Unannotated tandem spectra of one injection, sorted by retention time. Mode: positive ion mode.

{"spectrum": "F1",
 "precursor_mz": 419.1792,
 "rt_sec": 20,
 "mass_to_charge": [419.183,377.133,359.120,333.143,315.132,302.969,273.125,252.103,229.137,195.042],
 "relInt": [1.000,0.220,0.223,0.165,0.851,0.157,0.254,0.215,0.192,0.221]}

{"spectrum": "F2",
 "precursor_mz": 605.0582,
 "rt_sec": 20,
 "mass_to_charge": [586.999,527.017,509.011,490.993,431.034,413.021,411.034,346.942,328.929],
 "relInt": [0.061,0.060,0.485,0.031,0.095,1.000,0.033,0.037,0.142]}

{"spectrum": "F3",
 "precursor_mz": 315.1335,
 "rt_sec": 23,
 "mass_to_charge": [315.129,297.120,269.126,255.110,254.967,232.989,227.117,226.116,217.072,150.976],
 "relInt": [0.521,0.193,0.146,0.166,0.147,0.433,0.259,0.107,0.109,1.000]}

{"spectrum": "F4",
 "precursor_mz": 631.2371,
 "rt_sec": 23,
 "mass_to_charge": [631.241,548.953,513.214,466.948,450.976,302.946,300.947,299.140,284.972,138.939],
 "relInt": [1.000,0.275,0.329,0.705,0.327,0.628,0.337,0.461,0.404,0.283]}

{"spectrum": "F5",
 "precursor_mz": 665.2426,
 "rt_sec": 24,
 "mass_to_charge": [665.242,647.233,629.219,564.931,529.203,482.919,443.139,318.922,315.134,315.096],
 "relInt": [1.000,0.390,0.271,0.184,0.500,0.170,0.252,0.196,0.326,0.212]}

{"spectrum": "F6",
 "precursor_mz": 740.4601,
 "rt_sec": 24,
 "mass_to_charge": [740.458,680.251,680.201,636.138,576.229,486.080,308.855,234.918,218.942,136.940],
 "relInt": [1.000,0.256,0.383,0.247,0.235,0.108,0.344,0.375,0.145,0.115]}

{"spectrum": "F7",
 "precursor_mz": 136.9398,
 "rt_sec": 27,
 "mass_to_charge": [136.939,121.068,120.045,109.075,108.069,92.051,82.066,82.031,67.055,65.041],
 "relInt": [1.000,0.074,0.295,0.246,0.070,0.511,0.183,0.183,0.220,0.422]}

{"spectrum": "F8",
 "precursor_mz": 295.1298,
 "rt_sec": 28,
 "mass_to_charge": [277.220,237.082,195.035,193.063,163.110,136.942,134.977,116.969,114.959,114.893],
 "relInt": [0.168,0.765,1.000,0.157,0.032,0.190,0.088,0.294,0.081,0.054]}

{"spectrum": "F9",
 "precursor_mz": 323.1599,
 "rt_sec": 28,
 "mass_to_charge": [305.231,305.179,263.068,262.984,232.834,195.043,176.873,160.900,147.043,136.977],
 "relInt": [0.284,0.284,0.264,0.132,0.373,0.227,0.433,0.619,0.197,1.000]}

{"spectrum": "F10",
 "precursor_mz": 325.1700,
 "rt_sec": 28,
 "mass_to_charge": [325.172,307.164,262.101,250.105,247.081,246.075,234.072,221.064,166.067,109.046],
 "relInt": [1.000,0.044,0.214,0.032,0.060,0.038,0.081,0.036,0.030,0.130]}

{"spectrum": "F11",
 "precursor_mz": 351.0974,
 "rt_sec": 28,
 "mass_to_charge": [351.097,251.051,152.996],
 "relInt": [1.000,0.438,0.684]}

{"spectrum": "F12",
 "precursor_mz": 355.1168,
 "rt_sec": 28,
 "mass_to_charge": [355.115,338.085,309.002,294.984,294.927,293.013,247.094,160.063,143.082,132.068],
 "relInt": [1.000,0.170,0.433,0.212,0.423,0.158,0.280,0.226,0.147,0.283]}

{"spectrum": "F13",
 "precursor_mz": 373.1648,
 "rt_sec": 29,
 "mass_to_charge": [373.159,331.008,313.102,255.111,207.120,179.119,179.008,132.080,130.078,116.970],
 "relInt": [1.000,0.035,0.101,0.091,0.027,0.459,0.051,0.174,0.065,0.021]}

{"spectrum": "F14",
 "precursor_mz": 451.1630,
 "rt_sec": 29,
 "mass_to_charge": [451.167,433.153,395.104,390.972,387.191,377.096,331.135,165.028],
 "relInt": [1.000,0.313,0.973,0.447,0.445,0.110,0.548,0.048]}

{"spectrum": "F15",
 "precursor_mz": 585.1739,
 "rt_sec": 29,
 "mass_to_charge": [585.172,567.166,503.081,423.092,381.097,381.078,355.075,195.040],
 "relInt": [1.000,0.032,0.061,0.126,0.093,0.053,0.071,0.029]}

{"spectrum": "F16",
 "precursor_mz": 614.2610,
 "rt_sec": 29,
 "mass_to_charge": [614.253,596.256,433.185,346.004,314.150,296.128],
 "relInt": [1.000,0.133,0.113,0.202,0.684,0.047]}

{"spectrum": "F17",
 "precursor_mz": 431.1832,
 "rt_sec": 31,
 "mass_to_charge": [431.182,237.082,195.037,152.990,134.977,116.968],
 "relInt": [0.091,1.000,0.702,0.036,0.076,0.204]}

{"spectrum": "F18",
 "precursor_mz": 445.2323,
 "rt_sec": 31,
 "mass_to_charge": [445.235,427.293,404.081,195.037,59.065],
 "relInt": [1.000,0.066,0.048,0.073,0.269]}

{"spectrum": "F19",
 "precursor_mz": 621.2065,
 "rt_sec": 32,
 "mass_to_charge": [621.214,603.029,539.106,427.016,245.185,232.986],
 "relInt": [1.000,0.199,0.020,0.198,0.109,0.093]}

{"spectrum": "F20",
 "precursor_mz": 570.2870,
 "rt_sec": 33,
 "mass_to_charge": [570.288,195.036,116.968],
 "relInt": [0.668,1.000,0.153]}

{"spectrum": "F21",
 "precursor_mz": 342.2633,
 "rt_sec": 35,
 "mass_to_charge": [342.264,325.155,307.185,283.186,244.208,240.989,115.052,98.973,85.030,60.083],
 "relInt": [1.000,0.029,0.038,0.155,0.008,0.050,0.017,0.016,0.203,0.042]}

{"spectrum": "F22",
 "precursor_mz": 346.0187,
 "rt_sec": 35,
 "mass_to_charge": [346.018,328.004,302.027,284.021,242.006,212.032,196.045,171.008,115.124,99.095],
 "relInt": [1.000,0.061,0.302,0.155,0.056,0.105,0.170,0.078,0.110,0.054]}

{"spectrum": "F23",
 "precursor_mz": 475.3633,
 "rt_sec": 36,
 "mass_to_charge": [475.362,415.214,414.206,376.289,376.260,302.184,293.195,195.039,100.113,83.087],
 "relInt": [1.000,0.337,0.041,0.066,0.745,0.042,0.028,0.051,0.106,0.033]}

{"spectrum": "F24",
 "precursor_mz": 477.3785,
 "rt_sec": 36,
 "mass_to_charge": [477.380,378.271,377.256,376.262,293.189,195.035,102.131,102.096,101.110],
 "relInt": [1.000,0.052,0.104,0.440,0.069,0.137,0.262,0.067,0.040]}

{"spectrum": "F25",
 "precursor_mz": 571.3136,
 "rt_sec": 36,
 "mass_to_charge": [377.262,286.144,196.039,195.036,152.988,134.978,116.969],
 "relInt": [0.031,0.043,0.311,1.000,0.032,0.041,0.162]}

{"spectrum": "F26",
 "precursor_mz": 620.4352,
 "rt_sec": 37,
 "mass_to_charge": [620.438,500.240,376.265,245.187,245.160,195.039,171.107,143.108],
 "relInt": [1.000,0.108,0.093,0.222,0.038,0.101,0.016,0.043]}

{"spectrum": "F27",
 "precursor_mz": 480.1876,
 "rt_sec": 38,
 "mass_to_charge": [463.184,463.160,407.099,383.968,286.144,201.051,195.035,134.981,116.968],
 "relInt": [0.030,0.090,0.032,0.037,0.271,0.037,1.000,0.060,0.204]}

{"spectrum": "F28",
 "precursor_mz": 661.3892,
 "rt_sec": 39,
 "mass_to_charge": [661.394,644.149,601.256,376.260,286.144,201.053],
 "relInt": [0.285,0.044,0.039,0.086,1.000,0.073]}

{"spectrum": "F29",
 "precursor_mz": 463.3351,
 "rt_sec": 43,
 "mass_to_charge": [463.330,445.268,430.088,407.135,407.099,387.187,376.260,351.047,269.153,195.036],
 "relInt": [0.817,0.079,0.156,0.228,1.000,0.148,0.268,0.165,0.206,0.499]}

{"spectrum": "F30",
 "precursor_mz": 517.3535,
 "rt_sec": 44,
 "mass_to_charge": [517.347,499.194,456.937,256.962,195.038],
 "relInt": [1.000,0.319,0.152,0.057,0.382]}

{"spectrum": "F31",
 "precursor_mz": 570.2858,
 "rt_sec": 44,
 "mass_to_charge": [570.288,195.035,116.968],
 "relInt": [0.686,1.000,0.137]}

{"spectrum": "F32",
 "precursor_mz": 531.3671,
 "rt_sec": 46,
 "mass_to_charge": [531.364,489.114,471.274,471.236,471.208,453.267,337.108,317.213,217.021,159.018],
 "relInt": [1.000,0.218,0.054,0.067,0.040,0.105,0.045,0.033,0.027,0.031]}

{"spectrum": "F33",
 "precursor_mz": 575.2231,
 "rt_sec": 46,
 "mass_to_charge": [575.220,558.201,502.138,446.086],
 "relInt": [0.106,1.000,0.537,0.057]}

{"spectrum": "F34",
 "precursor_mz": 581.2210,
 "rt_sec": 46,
 "mass_to_charge": [581.223,195.036,116.969],
 "relInt": [0.553,1.000,0.116]}

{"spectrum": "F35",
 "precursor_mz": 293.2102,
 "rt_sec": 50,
 "mass_to_charge": [293.207,256.964,251.003,232.982,191.088,154.934,148.887,146.870,105.073,98.978],
 "relInt": [1.000,0.231,0.114,0.301,0.075,0.045,0.206,0.309,0.056,0.054]}

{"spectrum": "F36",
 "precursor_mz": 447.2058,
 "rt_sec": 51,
 "mass_to_charge": [447.200,391.143,353.184,253.104,241.058,195.030,165.030],
 "relInt": [1.000,0.146,0.372,0.043,0.042,0.056,0.155]}

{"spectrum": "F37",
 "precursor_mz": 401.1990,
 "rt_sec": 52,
 "mass_to_charge": [401.197,289.066,249.016,59.063],
 "relInt": [1.000,0.124,0.157,0.096]}

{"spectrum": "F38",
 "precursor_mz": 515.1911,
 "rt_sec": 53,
 "mass_to_charge": [515.190,473.176,473.150,409.176,72.007],
 "relInt": [1.000,0.123,0.557,0.282,0.038]}

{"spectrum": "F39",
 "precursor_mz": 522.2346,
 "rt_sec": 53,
 "mass_to_charge": [522.238,505.215,466.174,449.146,393.089,337.046,337.025,261.010,260.986,195.036],
 "relInt": [0.150,0.045,0.054,1.000,0.393,0.046,0.151,0.033,0.038,0.035]}

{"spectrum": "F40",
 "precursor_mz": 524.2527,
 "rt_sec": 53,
 "mass_to_charge": [524.251,507.222,451.164,433.154,395.102,387.194,377.093,331.130],
 "relInt": [0.083,0.064,1.000,0.095,0.185,0.097,0.064,0.160]}

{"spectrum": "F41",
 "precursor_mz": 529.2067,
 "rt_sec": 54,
 "mass_to_charge": [529.207,473.145,409.173],
 "relInt": [0.466,1.000,0.216]}

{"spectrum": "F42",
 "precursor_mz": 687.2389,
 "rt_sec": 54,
 "mass_to_charge": [687.245,571.126,451.177,195.036,134.977,116.971],
 "relInt": [1.000,0.022,0.103,0.546,0.028,0.061]}

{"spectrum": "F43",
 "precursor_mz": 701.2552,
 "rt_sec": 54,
 "mass_to_charge": [701.256,645.192,451.163,195.035,116.967],
 "relInt": [1.000,0.114,0.076,0.578,0.076]}

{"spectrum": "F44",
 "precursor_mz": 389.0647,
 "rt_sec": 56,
 "mass_to_charge": [389.067,371.054,195.035,134.980,116.969],
 "relInt": [0.066,0.188,1.000,0.047,0.353]}

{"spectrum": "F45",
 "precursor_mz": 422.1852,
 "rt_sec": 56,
 "mass_to_charge": [422.183,405.164,349.097,293.049,293.034,175.017],
 "relInt": [0.271,1.000,0.781,0.042,0.285,0.185]}

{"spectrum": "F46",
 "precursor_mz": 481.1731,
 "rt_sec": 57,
 "mass_to_charge": [481.177,425.110,369.184,313.127,195.042,175.016,165.032],
 "relInt": [1.000,0.813,0.078,0.127,0.178,0.059,0.104]}

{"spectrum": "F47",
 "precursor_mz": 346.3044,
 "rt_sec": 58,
 "mass_to_charge": [346.303,302.027,286.001,284.021,242.006,214.054,196.038,157.096,154.031,59.063],
 "relInt": [0.305,0.810,0.432,1.000,0.312,0.267,0.765,0.228,0.226,0.660]}

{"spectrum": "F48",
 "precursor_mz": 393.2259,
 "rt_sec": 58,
 "mass_to_charge": [376.258,375.077,337.042,337.023,309.201,292.122,219.179,149.024,116.964,115.093],
 "relInt": [1.000,0.244,0.144,0.101,0.083,0.081,0.105,0.816,0.068,0.236]}

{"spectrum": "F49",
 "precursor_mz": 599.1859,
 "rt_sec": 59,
 "mass_to_charge": [599.180,195.037,184.071,116.972],
 "relInt": [0.306,1.000,0.170,0.033]}

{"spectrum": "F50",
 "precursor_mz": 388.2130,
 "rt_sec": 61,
 "mass_to_charge": [388.211,371.203,315.133,195.038,175.017],
 "relInt": [0.180,0.826,1.000,0.340,0.040]}

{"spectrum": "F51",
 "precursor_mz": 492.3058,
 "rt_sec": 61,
 "mass_to_charge": [492.302,475.231,474.354,474.306,451.001,432.065,390.969,195.033,184.070,104.108],
 "relInt": [1.000,0.123,0.164,0.041,0.080,0.157,0.224,0.053,0.272,0.125]}

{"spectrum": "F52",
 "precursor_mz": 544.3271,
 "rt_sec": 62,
 "mass_to_charge": [544.333,503.297,350.185,185.075,184.075,104.110,86.097],
 "relInt": [1.000,0.117,0.024,0.036,0.186,0.040,0.024]}

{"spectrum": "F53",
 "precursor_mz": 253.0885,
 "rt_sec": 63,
 "mass_to_charge": [253.087,195.036,134.979,116.968,114.952,88.937,59.064],
 "relInt": [0.113,1.000,0.062,0.839,0.031,0.045,0.377]}

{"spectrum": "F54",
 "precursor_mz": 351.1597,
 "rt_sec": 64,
 "mass_to_charge": [351.159,277.085,259.074,234.067,233.063,231.078,221.093,218.074,193.065,133.028],
 "relInt": [0.150,1.000,0.305,0.167,0.240,0.171,0.090,0.118,0.781,0.094]}

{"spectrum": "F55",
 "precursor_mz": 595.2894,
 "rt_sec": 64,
 "mass_to_charge": [595.287,577.239,535.169,491.154,491.005,401.192,289.072,261.031,195.037,59.064],
 "relInt": [1.000,0.080,0.102,0.056,0.042,0.869,0.145,0.041,0.075,0.064]}

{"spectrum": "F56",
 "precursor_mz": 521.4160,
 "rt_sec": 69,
 "mass_to_charge": [504.233,503.334,185.076,184.073,125.001,86.097],
 "relInt": [0.056,0.031,0.274,1.000,0.031,0.032]}

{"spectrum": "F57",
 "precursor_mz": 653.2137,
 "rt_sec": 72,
 "mass_to_charge": [653.216,532.916,184.071,59.079,59.063],
 "relInt": [1.000,0.020,0.043,0.020,0.139]}

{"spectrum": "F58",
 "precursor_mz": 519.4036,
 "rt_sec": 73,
 "mass_to_charge": [501.389,460.298,459.235,393.090,185.074,184.071],
 "relInt": [0.652,1.000,0.749,0.924,0.158,0.632]}

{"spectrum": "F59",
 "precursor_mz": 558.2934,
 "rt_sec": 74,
 "mass_to_charge": [558.293,499.221,437.984,319.195,232.980,162.956],
 "relInt": [1.000,0.292,0.128,0.123,0.012,0.091]}

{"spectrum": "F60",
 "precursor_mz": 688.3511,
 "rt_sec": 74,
 "mass_to_charge": [688.347,628.136,494.324,476.304,195.038,184.071],
 "relInt": [0.383,0.047,1.000,0.041,0.033,0.143]}

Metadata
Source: Homo sapiens
Sample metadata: method: QTOF positive mode; material: plasma
Project: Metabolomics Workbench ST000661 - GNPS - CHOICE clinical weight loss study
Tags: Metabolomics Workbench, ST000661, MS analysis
